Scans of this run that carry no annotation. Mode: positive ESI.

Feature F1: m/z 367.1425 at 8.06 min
151.078=3
179.071=5
189.091=5
229.097=3
246.131=3
269.096=3
275.110=6
276.113=4
284.109=3
290.097=3
291.097=3
299.123=5
305.117=100
306.120=30
307.115=7
308.141=3
322.118=5
324.157=3
336.128=6
337.141=17
338.151=4
352.135=3

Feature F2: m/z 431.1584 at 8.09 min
138.068=6
151.076=100
165.054=24
165.105=6
167.082=6
169.089=20
179.039=8
181.090=16
182.116=7
189.089=7
195.066=39
196.068=10
197.083=22
217.083=8
219.095=11
235.153=10
245.078=7
247.105=10
314.082=6
351.115=7
369.144=8
385.151=9

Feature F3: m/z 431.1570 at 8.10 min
151.076=100
152.080=10
159.080=7
165.055=32
166.061=7
167.071=7
169.088=23
181.086=31
188.084=7
189.093=13
195.066=66
197.081=18
198.082=16
205.085=8
217.086=13
219.100=15
235.096=8
247.098=11
270.038=7
354.148=15
385.169=11
401.164=7

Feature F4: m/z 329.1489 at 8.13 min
69.036=6
81.034=17
81.069=15
85.028=16
93.032=6
93.069=27
111.041=14
112.048=7
121.101=36
139.113=5
149.095=100
150.102=11
167.109=15
168.108=9

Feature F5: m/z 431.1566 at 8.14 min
139.076=8
151.075=55
165.054=100
166.058=14
167.073=20
169.088=17
181.089=45
182.092=8
189.090=10
195.064=61
196.066=10
197.084=24
205.088=12
217.086=11
219.097=17
233.078=15
235.097=23
247.093=9
263.088=10
354.140=10
401.152=43
402.163=12

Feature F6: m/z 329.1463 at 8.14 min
69.037=7
70.039=5
81.033=7
81.069=13
83.048=6
85.026=19
91.058=10
93.069=28
111.043=16
121.102=26
122.106=7
125.053=9
149.096=100
150.100=11
167.111=12
174.085=6
293.136=6

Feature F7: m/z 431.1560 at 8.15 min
151.077=21
165.055=100
166.060=20
167.068=11
169.085=8
177.089=7
181.087=40
182.087=7
189.093=6
195.066=55
196.068=5
197.082=14
205.089=14
207.101=5
219.100=9
233.081=8
235.099=24
247.094=7
263.094=7
354.146=5
401.163=33
402.159=13

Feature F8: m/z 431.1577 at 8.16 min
139.077=6
151.075=23
165.055=100
166.059=14
167.070=11
169.088=4
175.075=4
177.090=8
181.086=39
189.089=4
195.066=59
197.085=7
205.090=16
219.098=6
233.084=11
235.099=29
247.097=5
263.093=9
354.152=4
371.142=4
401.158=47
402.164=11

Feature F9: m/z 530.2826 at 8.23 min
81.040=4
81.070=16
94.077=4
111.048=6
121.101=7
127.038=4
139.113=5
149.096=90
150.102=11
167.108=100
168.113=10
177.050=7
292.735=4
293.131=12
294.143=4
296.134=4
311.147=63
312.151=18
315.080=4
329.159=67
330.167=11
528.284=4

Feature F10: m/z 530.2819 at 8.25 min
81.070=22
82.073=3
85.026=6
93.070=4
121.103=5
127.041=5
139.116=4
145.050=7
149.097=98
150.100=10
151.106=4
167.107=100
168.110=14
201.110=4
237.106=3
293.141=19
294.137=7
311.149=77
312.155=19
313.176=3
329.159=81
330.169=16

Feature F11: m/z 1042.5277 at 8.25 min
149.095=8
167.105=9
311.146=45
312.166=5
329.160=100
330.158=18
331.159=6
345.776=5
495.249=7
513.289=5
514.253=4
530.297=98
531.295=33
532.425=4

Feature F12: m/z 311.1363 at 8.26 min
67.054=5
69.034=13
79.054=35
80.056=7
81.032=14
85.028=11
91.053=4
93.070=81
94.074=4
97.031=12
99.042=4
107.050=8
109.031=7
111.043=10
121.103=44
122.105=9
125.059=8
127.046=5
131.085=5
149.097=100
150.099=12
167.104=11

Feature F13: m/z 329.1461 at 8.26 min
69.033=10
79.054=9
81.034=9
81.070=14
85.027=12
93.033=7
93.070=19
95.087=3
97.029=9
107.047=3
109.028=5
111.044=14
121.102=31
122.105=5
125.061=4
127.037=6
145.047=4
149.096=100
150.098=9
167.106=12
237.075=3
293.139=5

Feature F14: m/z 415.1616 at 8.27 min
151.075=58
152.086=7
165.055=16
167.069=7
167.097=5
177.092=8
179.069=100
180.072=12
181.086=75
182.092=9
188.088=4
209.082=5
219.102=16
221.098=6
247.099=4
277.109=5
338.149=8
365.134=7
366.142=6
369.165=5
379.154=6
397.161=10

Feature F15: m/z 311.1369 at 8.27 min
67.054=4
69.034=14
77.036=11
79.055=25
81.036=6
81.068=5
85.027=12
91.055=5
93.033=10
93.069=69
94.074=8
95.090=4
97.028=13
107.047=9
109.030=7
111.044=8
121.101=53
127.044=5
131.086=6
149.096=100
150.099=8
167.105=7

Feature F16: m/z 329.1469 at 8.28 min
67.054=3
69.033=9
79.053=8
81.035=8
81.069=18
85.028=12
91.056=3
93.034=7
93.071=20
95.085=3
97.028=11
99.042=4
109.030=7
111.043=12
121.101=30
122.103=4
127.039=5
149.096=100
150.098=12
167.106=14
293.134=7
298.118=3

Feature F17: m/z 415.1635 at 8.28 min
151.075=65
152.078=6
165.055=16
177.093=7
179.070=95
180.075=11
181.086=100
182.090=8
207.098=5
209.084=5
219.100=30
220.107=7
221.089=6
247.096=5
335.116=6
336.133=5
338.148=9
348.141=6
366.149=6
369.171=10
379.158=8
397.174=13

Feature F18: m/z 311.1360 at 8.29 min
69.034=11
79.054=25
81.034=12
81.067=6
85.029=14
91.054=7
93.070=71
94.075=5
97.030=10
99.044=4
105.074=3
107.049=8
109.028=10
111.046=10
121.101=46
122.105=7
125.061=5
127.040=7
131.085=7
149.097=100
150.102=9
167.106=12

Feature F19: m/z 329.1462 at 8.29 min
69.033=9
79.055=11
81.034=10
81.070=15
85.027=8
93.035=4
93.070=25
95.085=3
97.028=10
99.043=4
105.070=3
107.050=3
109.028=8
111.044=10
121.101=27
122.104=4
125.059=4
127.040=5
149.096=100
150.102=12
167.108=9
293.138=4

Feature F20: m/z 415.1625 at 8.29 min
151.075=70
152.078=8
165.057=15
177.090=13
179.069=99
180.074=16
181.086=100
182.090=14
204.075=5
209.080=7
217.082=4
219.102=20
220.100=6
221.086=4
249.114=4
277.114=6
335.124=6
338.160=4
369.166=8
370.167=5
379.149=10
397.162=7

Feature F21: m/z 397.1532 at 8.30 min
151.074=4
179.068=4
189.093=17
190.093=3
291.103=5
298.118=6
305.118=13
306.120=7
314.113=7
320.105=5
321.115=11
329.139=5
335.127=100
336.133=65
337.137=21
338.148=4
339.157=3
352.134=16
353.130=5
367.151=23
368.157=7
369.157=4

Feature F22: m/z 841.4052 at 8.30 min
149.096=27
167.107=15
275.131=11
276.129=4
293.138=11
311.150=100
312.153=19
329.157=37
330.160=8
347.169=6
419.167=3
459.237=7
477.245=5
585.263=7
586.270=4
603.271=8
621.286=31
622.300=9
623.308=5
639.294=15
640.308=5
657.311=3

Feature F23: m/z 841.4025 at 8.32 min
149.096=29
150.099=3
167.109=21
275.129=13
276.136=3
293.137=15
311.149=100
312.153=20
329.160=43
330.162=8
331.161=3
347.171=7
419.173=5
459.239=10
477.247=4
585.262=9
603.279=6
621.287=38
622.292=13
639.298=13
640.297=5
657.310=3

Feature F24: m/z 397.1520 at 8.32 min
151.075=3
179.068=6
189.090=19
209.080=6
291.106=5
298.121=7
305.120=10
306.121=4
314.109=7
320.101=6
321.111=13
322.117=5
329.133=7
335.128=100
336.135=82
337.137=18
338.142=5
339.159=4
352.127=18
353.138=5
367.157=21
368.160=7

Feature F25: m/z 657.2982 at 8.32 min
81.068=8
121.100=5
127.040=5
149.097=90
150.097=10
151.100=3
167.107=59
168.108=10
275.129=10
276.132=4
293.136=14
294.135=4
311.148=100
312.153=19
329.161=31
330.163=5
419.176=3
459.241=9
460.243=4
603.270=4
621.304=8
639.315=3

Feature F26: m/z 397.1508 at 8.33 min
179.071=5
189.091=16
209.081=3
229.087=4
291.104=4
292.114=3
293.109=3
298.121=5
305.116=11
306.125=3
314.118=5
320.106=7
321.112=14
329.138=6
335.127=100
336.134=87
337.137=18
338.145=5
352.135=15
353.134=5
367.152=25
368.158=9

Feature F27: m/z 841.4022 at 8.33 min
149.096=30
167.106=16
168.114=3
275.131=11
293.136=13
311.148=100
312.151=19
329.158=38
330.165=7
347.171=5
419.168=4
459.230=8
477.245=6
585.271=6
586.271=4
603.282=8
604.286=4
621.287=29
622.295=14
639.296=16
640.300=7
657.310=4

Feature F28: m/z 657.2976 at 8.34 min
81.070=8
121.100=7
127.037=4
149.097=96
150.098=13
167.106=63
168.109=8
275.130=14
293.140=12
294.151=4
311.150=100
312.155=17
313.167=3
329.160=30
330.163=8
419.169=3
459.241=11
603.283=3
621.266=8
622.277=5
639.294=6
639.387=3

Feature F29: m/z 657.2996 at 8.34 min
81.068=3
121.101=7
127.038=5
149.096=100
150.100=13
167.107=50
168.116=5
275.127=11
276.129=5
293.140=20
294.135=3
311.148=83
312.153=15
329.157=24
330.160=5
419.218=3
459.231=8
585.298=4
621.299=5
622.282=3
639.302=4
639.402=4

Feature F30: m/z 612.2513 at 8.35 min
81.032=7
151.076=91
152.079=9
165.054=9
167.067=9
179.069=23
181.085=43
189.100=8
219.099=100
220.103=14
247.098=7
249.109=27
250.122=7
277.105=75
278.112=16
367.154=24
368.157=11
379.153=7
397.164=39
398.167=12
415.175=27
416.176=12

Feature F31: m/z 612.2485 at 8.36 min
81.034=13
151.076=85
152.075=11
165.058=14
179.071=27
181.086=36
182.091=7
189.090=7
219.102=100
220.103=19
247.094=6
249.119=21
277.110=56
278.112=23
335.126=12
365.145=6
367.148=30
368.177=10
397.164=38
398.170=7
415.177=20
416.183=6

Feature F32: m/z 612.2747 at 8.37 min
81.036=8
151.075=83
152.074=12
165.058=8
167.067=14
179.069=20
181.086=41
219.100=100
220.108=8
231.097=8
247.095=21
249.109=35
250.118=9
277.108=77
278.107=24
329.149=10
336.127=9
365.133=9
367.151=28
369.181=15
397.167=28
415.181=20

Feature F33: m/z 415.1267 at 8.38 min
81.034=6
151.075=54
152.083=7
165.055=72
166.058=9
167.069=8
177.091=13
179.034=29
179.070=97
180.074=7
181.086=100
182.090=10
205.086=8
207.126=5
209.080=9
219.095=18
221.115=8
365.141=6
369.163=10
379.157=7
385.126=25
397.157=9

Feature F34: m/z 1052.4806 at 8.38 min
149.101=3
167.106=7
293.152=5
294.137=5
311.146=31
312.144=7
328.721=4
329.160=100
330.152=9
330.193=8
331.168=3
339.107=4
355.147=4
401.125=4
415.180=4
523.227=4
524.223=4
530.296=23
531.284=8
540.232=11
540.559=4
541.244=6

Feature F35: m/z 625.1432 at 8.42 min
119.050=2
127.040=2
147.044=100
148.046=13
165.057=3
177.053=9
291.089=11
309.094=12
317.067=20
318.068=5
319.078=2
339.104=2

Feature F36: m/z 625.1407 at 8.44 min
147.045=100
148.046=10
165.055=4
177.055=4
291.087=9
309.097=7
317.070=18
318.066=3

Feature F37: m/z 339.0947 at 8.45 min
81.033=18
85.029=14
99.043=4
99.079=4
109.030=10
117.033=5
117.064=5
145.031=30
149.057=5
177.054=100
178.057=22
321.096=4
335.037=4

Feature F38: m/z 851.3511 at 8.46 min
149.094=18
167.110=23
177.054=100
178.060=11
275.130=6
293.138=15
311.155=62
312.168=6
321.085=7
329.156=21
339.109=24
340.105=7
357.121=9
460.231=7
487.228=9
523.205=7
613.288=6
621.263=19
622.303=6
639.288=6
649.253=10
667.244=7

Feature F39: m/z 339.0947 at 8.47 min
69.034=4
81.035=10
85.029=9
89.036=5
99.043=3
109.030=6
117.033=3
127.035=3
145.029=20
177.054=100
178.058=6
195.061=6
310.941=2
321.107=3

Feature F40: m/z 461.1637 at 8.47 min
166.061=8
166.140=6
181.086=100
182.098=6
195.067=45
207.067=6
219.098=14
221.078=9
235.094=16
247.097=17
263.094=5
275.090=7
293.094=7
365.123=6
443.149=6
443.234=6
461.164=6

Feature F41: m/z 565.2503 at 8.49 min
82.077=4
145.028=5
148.970=3
177.056=100
177.113=4
178.061=12
191.146=8
192.158=3
195.064=4
209.155=4
321.099=7
339.108=21
339.294=4
340.124=4

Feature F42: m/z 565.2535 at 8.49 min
81.074=3
109.067=2
117.033=2
127.075=2
145.041=4
173.170=2
177.055=100
178.060=17
178.121=3
191.139=6
195.067=6
321.088=4
321.129=4
322.090=4
329.108=2
329.148=2
339.106=16
340.111=6
422.316=2

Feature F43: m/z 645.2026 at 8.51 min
78.045=3
79.055=3
81.070=30
97.026=3
121.101=12
139.113=6
149.096=93
150.101=9
167.106=77
168.112=6
293.142=15
311.149=28
312.148=5
316.102=3
317.065=100
318.069=18
329.161=34
330.161=5
359.083=2
512.046=3
602.248=3

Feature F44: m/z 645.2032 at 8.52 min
81.069=27
82.074=3
93.068=4
111.041=2
121.101=10
139.111=5
145.047=5
149.096=86
150.098=11
167.107=60
168.109=9
237.074=3
293.138=17
294.143=4
311.149=24
312.146=5
317.066=100
318.067=17
319.070=4
329.157=35
330.159=4

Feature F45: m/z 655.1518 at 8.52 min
145.028=5
177.055=100
178.056=11
317.067=16
318.072=4
321.094=9
322.097=2
339.109=13
340.114=3

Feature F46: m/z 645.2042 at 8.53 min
81.069=26
93.069=3
121.100=8
127.038=4
139.112=4
145.049=2
149.096=85
150.099=7
167.107=68
168.110=5
293.139=19
294.141=3
311.149=27
312.153=4
317.064=100
318.069=16
319.071=3
329.159=28
330.164=5

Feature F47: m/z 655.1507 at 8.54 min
145.029=4
177.055=100
178.060=12
195.065=3
317.065=16
318.068=3
321.097=7
339.108=11

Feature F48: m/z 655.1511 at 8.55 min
145.027=5
177.055=100
178.057=11
317.066=17
318.077=2
321.096=9
339.106=12

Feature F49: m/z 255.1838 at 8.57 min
69.067=12
81.069=21
85.065=41
93.072=11
95.085=32
105.069=36
107.083=16
117.072=8
119.086=43
121.105=12
133.097=16
135.120=13
137.126=9
145.099=12
146.104=10
159.116=100
160.121=16
161.134=58
176.154=9
177.165=8
191.143=9
201.162=21

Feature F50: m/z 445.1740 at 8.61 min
157.090=7
166.061=8
176.067=7
181.089=100
182.091=7
195.066=22
196.077=8
208.001=7
209.081=62
210.076=7
219.105=17
221.114=9
249.111=11
263.100=10
328.127=24
352.126=8
355.156=7
359.152=14
364.130=8
395.156=7
399.187=16
409.179=8

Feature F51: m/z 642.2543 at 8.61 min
81.071=23
95.082=3
121.103=6
127.042=3
139.109=6
149.095=84
167.106=70
181.087=8
209.084=3
219.108=3
237.081=3
249.109=10
259.096=4
277.106=2
293.137=19
311.147=23
317.065=100
329.162=32
359.149=9
427.161=4
427.216=3
445.171=4

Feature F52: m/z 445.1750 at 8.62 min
181.085=100
182.088=21
183.103=5
188.079=8
195.065=21
205.122=5
209.080=47
210.089=6
219.103=13
220.102=7
221.114=5
223.097=6
259.096=7
263.084=7
328.131=11
344.131=9
352.131=10
353.190=5
359.144=15
400.213=5
415.173=7
427.175=15

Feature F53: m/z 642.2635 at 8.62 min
81.070=23
121.098=6
127.056=4
139.112=7
145.053=5
149.096=87
167.106=75
181.088=21
209.082=5
219.101=10
249.112=17
259.087=4
277.111=4
293.139=14
311.153=28
317.066=100
329.163=35
359.151=13
360.148=5
427.173=9
428.187=5
445.180=19

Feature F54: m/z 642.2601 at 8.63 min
81.069=33
121.100=7
139.111=4
149.096=68
167.107=68
181.087=30
195.067=4
209.081=9
219.102=12
249.112=20
259.088=4
277.112=9
278.112=4
293.137=18
311.149=18
317.064=100
329.157=36
359.146=18
360.147=8
427.167=6
428.183=7
445.180=9

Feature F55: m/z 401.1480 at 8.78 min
122.057=7
137.058=26
151.035=7
151.074=100
165.053=28
166.055=6
167.073=34
168.073=7
174.057=5
175.084=5
179.069=7
181.081=12
182.093=5
205.084=11
219.098=8
233.083=6
371.142=16
401.153=8

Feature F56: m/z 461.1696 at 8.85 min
154.061=4
166.066=7
167.055=5
181.086=64
182.088=12
195.066=100
196.069=12
197.081=6
207.105=6
207.156=6
234.847=4
235.098=45
236.095=8
242.071=5
259.061=5
263.089=22
264.089=6
293.101=5
403.173=4
431.168=49
431.247=11
432.176=9

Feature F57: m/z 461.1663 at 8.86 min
95.126=3
167.074=4
169.094=5
181.086=74
181.168=5
182.086=12
194.873=4
195.066=100
196.070=5
197.085=5
235.097=68
236.104=10
247.094=5
247.132=5
263.090=30
264.095=6
354.148=6
386.154=7
401.152=9
431.169=46
432.168=12
433.186=4

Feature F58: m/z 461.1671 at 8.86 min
133.081=3
166.063=10
169.086=7
181.086=54
182.086=6
192.123=3
195.066=100
196.067=12
197.081=4
205.082=4
207.105=6
220.075=4
235.094=59
236.102=9
263.092=25
264.094=4
355.065=3
370.145=3
431.168=44
432.181=7
433.180=3
433.222=3

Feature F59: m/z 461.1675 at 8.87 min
166.065=8
167.065=3
169.088=5
181.087=69
182.100=4
195.066=100
195.146=3
196.070=5
197.076=5
203.070=4
204.078=2
207.102=9
220.062=3
233.077=2
235.099=72
236.106=8
263.092=28
264.091=5
385.157=5
401.154=6
431.170=41
432.175=15

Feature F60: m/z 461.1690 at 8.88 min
152.057=3
166.063=9
169.093=3
181.086=77
182.088=9
195.065=100
196.070=9
197.082=7
204.088=2
207.101=6
208.102=2
232.071=2
235.096=77
236.099=9
247.097=4
263.092=26
264.094=3
370.148=3
401.162=3
413.159=3
431.174=35
432.168=14

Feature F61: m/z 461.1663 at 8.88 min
166.065=7
169.088=7
181.087=89
182.091=9
195.067=100
196.068=8
197.074=7
207.102=8
220.074=2
221.076=3
233.079=2
235.097=80
236.098=15
263.091=28
264.108=4
355.115=2
370.145=2
385.162=3
401.158=5
431.171=50
432.177=15
433.172=3

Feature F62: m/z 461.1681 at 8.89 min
166.063=9
167.066=3
169.087=11
181.086=70
182.089=6
195.065=100
196.067=12
197.079=12
207.100=5
235.095=69
236.099=11
237.100=2
247.094=3
263.091=29
264.089=3
370.159=4
385.167=4
401.167=2
431.170=50
432.177=12
433.196=2

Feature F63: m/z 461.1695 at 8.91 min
85.037=3
166.059=7
169.086=7
181.086=84
182.090=12
195.065=100
196.072=7
197.080=10
205.088=3
207.101=8
235.097=66
236.105=7
247.095=6
263.089=19
264.091=4
312.178=3
370.198=3
401.148=5
431.171=55
432.169=10
432.247=5
433.173=3

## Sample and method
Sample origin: Eremophila stenophylla
Instrument: micrOTOF-Q II
Study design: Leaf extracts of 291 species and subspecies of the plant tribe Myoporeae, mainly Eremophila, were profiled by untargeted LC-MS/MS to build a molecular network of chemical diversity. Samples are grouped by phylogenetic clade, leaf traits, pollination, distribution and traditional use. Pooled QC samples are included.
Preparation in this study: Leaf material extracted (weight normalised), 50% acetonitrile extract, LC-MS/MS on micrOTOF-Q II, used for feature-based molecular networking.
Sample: material: leaf extract; phylogenetic clade: h3; setting: eremean
Study: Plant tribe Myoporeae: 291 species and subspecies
